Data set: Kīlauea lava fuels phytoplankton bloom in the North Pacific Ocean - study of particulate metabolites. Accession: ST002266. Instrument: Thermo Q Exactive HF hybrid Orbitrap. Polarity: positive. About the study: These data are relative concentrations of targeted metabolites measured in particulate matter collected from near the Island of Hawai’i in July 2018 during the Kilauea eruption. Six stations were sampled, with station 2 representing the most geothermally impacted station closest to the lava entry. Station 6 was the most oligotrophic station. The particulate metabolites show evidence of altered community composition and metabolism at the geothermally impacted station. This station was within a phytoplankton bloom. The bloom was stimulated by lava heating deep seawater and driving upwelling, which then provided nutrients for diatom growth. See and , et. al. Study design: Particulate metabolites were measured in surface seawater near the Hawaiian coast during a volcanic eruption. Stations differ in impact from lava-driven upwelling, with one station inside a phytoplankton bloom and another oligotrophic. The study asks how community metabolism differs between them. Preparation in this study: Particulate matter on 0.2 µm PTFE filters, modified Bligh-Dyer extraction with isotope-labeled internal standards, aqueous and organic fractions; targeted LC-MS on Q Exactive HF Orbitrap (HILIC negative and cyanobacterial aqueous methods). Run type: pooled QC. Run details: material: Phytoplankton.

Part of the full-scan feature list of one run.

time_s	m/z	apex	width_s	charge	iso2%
349	214.986	6.5e4	16	-	-
349	197.020	5.8e4	3	-	-
349	98.014	5.3e4	7	-	-
349	132.035	4.2e4	23	-	-
349	218.211	7.6e4	40	-	-
350	296.971	1.4e5	254	-	-
350	169.009	6.0e4	4	-	-
350	240.150	6.7e4	3	-	-
351	95.050	4.4e5	2	-	-
351	197.020	4.5e4	2	-	-
351	123.046	1.3e5	12	-	-
351	430.265	3.9e4	2	-	-
351	111.021	8.9e5	4	-	-
351	95.050	4.6e5	3	-	-
351	90.507	5.7e4	19	-	-
352	111.538	4.2e4	14	-	-
352	213.149	4.7e4	4	-	-
352	148.106	4.0e4	7	-	-
353	207.143	6.2e4	3	-	-
354	102.028	6.1e4	5	-	-
354	171.102	3.9e4	4	-	-
355	141.984	9.4e4	25	-	-
355	197.020	4.6e4	4	-	-
355	111.021	9.0e5	2	-	-
356	297.188	1.1e5	4	-	-
357	156.991	3.3e5	4	-	-
357	273.207	7.8e4	7	2	-
357	95.050	4.8e5	6	-	-
357	533.069	5.4e4	2	-	-
357	171.102	3.8e4	6	-	-
358	442.259	5.5e5	3	1	-
358	222.576	4.7e4	4	-	-
358	102.041	5.4e4	12	-	-
358	362.254	4.3e4	3	-	-
358	111.538	4.0e4	4	-	-
359	453.344	6.7e5	3	1	-
359	475.326	1.3e5	3	1	-
359	227.175	5.0e4	2	-	-
361	188.563	1.6e5	6	-	-
361	144.043	1.2e5	321	-	-
361	111.538	4.7e4	7	-	-
362	412.317	5.1e4	3	-	-
362	358.165	4.1e4	2	-	-
362	197.020	4.1e4	3	-	-
363	156.991	3.3e5	4	-	-
363	95.050	4.7e5	3	-	-
363	303.884	7.8e4	4	-	-
363	111.021	7.8e5	3	-	-
364	264.117	3.9e5	2	1	-
364	188.563	1.7e5	3	-	-
364	265.124	4.4e4	2	-	-
364	259.154	4.4e4	3	-	-
364	156.991	3.3e5	8	-	-
364	207.124	1.4e5	4	-	-
364	123.046	1.1e5	7	-	-
364	218.111	9.4e4	3	-	-
364	309.175	6.1e4	3	-	-
365	95.050	4.4e5	4	-	-
365	99.014	5.5e4	3	-	-
365	157.086	4.4e4	5	-	-
367	355.762	1.1e5	3	2	-
367	130.086	4.2e4	20	-	-
369	197.020	4.8e4	3	-	-
369	94.546	1.1e5	7	-	-
370	95.050	4.4e5	6	-	-
370	123.046	1.4e5	2	-	-
370	157.086	4.7e4	6	-	-
370	197.020	4.1e4	2	-	-
371	188.563	1.8e5	7	-	-
371	349.265	1.1e5	2	2	-
372	102.028	5.7e4	3	-	-
372	94.546	1.2e5	5	-	-
372	102.042	5.7e4	10	-	-
373	169.009	6.9e4	24	-	-
373	197.020	4.6e4	3	-	-
373	272.199	5.4e4	6	-	-
374	236.165	2.2e5	4	1	-
374	188.563	1.7e5	2	-	-
374	222.576	5.5e4	5	-	-
374	99.014	4.0e4	2	-	-
375	218.157	2.9e5	58	-	-
375	188.563	1.7e5	2	-	-
375	123.046	1.2e5	5	-	-
375	102.042	6.4e4	5	-	-
376	111.021	7.7e5	3	-	-
376	156.991	3.3e5	3	-	-
376	598.418	4.5e4	2	-	-
376	95.050	4.0e5	3	-	-
376	161.006	4.9e4	80	-	-
376	99.014	4.6e4	3	-	-
376	94.546	1.4e5	2	-	-
376	349.265	9.1e4	3	2	-
376	380.192	7.1e4	2	-	-
376	219.161	4.8e4	29	-	-
377	102.028	5.2e4	2	-	-
377	426.296	4.6e4	2	-	-
378	283.717	4.0e4	2	-	-
379	566.428	8.5e4	3	1	-
379	185.117	6.3e4	2	-	-
379	94.546	1.9e5	6	-	-
